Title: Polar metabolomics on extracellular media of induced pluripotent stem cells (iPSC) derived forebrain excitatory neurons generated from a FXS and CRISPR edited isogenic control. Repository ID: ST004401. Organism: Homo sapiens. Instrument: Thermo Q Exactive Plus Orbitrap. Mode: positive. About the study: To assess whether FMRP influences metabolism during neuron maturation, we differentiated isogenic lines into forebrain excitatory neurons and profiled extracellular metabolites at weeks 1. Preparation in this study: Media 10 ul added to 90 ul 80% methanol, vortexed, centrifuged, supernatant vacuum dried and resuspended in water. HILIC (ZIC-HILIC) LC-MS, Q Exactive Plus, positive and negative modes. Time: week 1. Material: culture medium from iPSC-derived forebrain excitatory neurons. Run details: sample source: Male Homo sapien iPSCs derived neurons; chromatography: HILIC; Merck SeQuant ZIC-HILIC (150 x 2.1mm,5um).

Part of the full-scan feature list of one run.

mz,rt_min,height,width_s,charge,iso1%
155.107,16.10,1.8e4,26,-,-
113.110,16.10,1.7e4,13,-,-
115.123,16.13,2.8e5,20,-,-
111.056,16.13,2.1e5,15,-,-
123.092,16.13,2.7e4,16,-,-
154.948,16.13,2.5e4,81,-,-
206.190,16.13,1.9e4,12,-,-
183.029,16.13,1.9e4,7,-,-
264.196,16.13,1.9e4,9,-,-
209.128,16.15,3.3e4,20,-,-
178.086,16.15,2.3e4,35,-,-
198.123,16.15,1.7e4,19,-,-
212.106,16.18,4.5e4,15,-,-
113.060,16.18,2.8e4,97,-,-
232.169,16.18,2.6e4,33,-,-
219.983,16.18,2.4e4,22,-,-
243.913,16.18,2.0e4,13,-,-
237.196,16.20,2.5e4,57,-,-
124.039,16.20,2.0e4,10,-,-
275.091,16.20,1.9e4,13,-,-
115.050,16.22,2.3e4,30,-,-
176.092,16.22,2.0e4,20,-,-
212.087,16.27,4.0e4,22,-,-
223.169,16.27,2.0e4,13,-,-
261.946,16.27,1.8e4,13,-,-
188.107,16.30,1.6e4,10,-,-
167.082,16.35,1.7e4,10,-,-
209.165,16.37,1.8e4,16,-,-
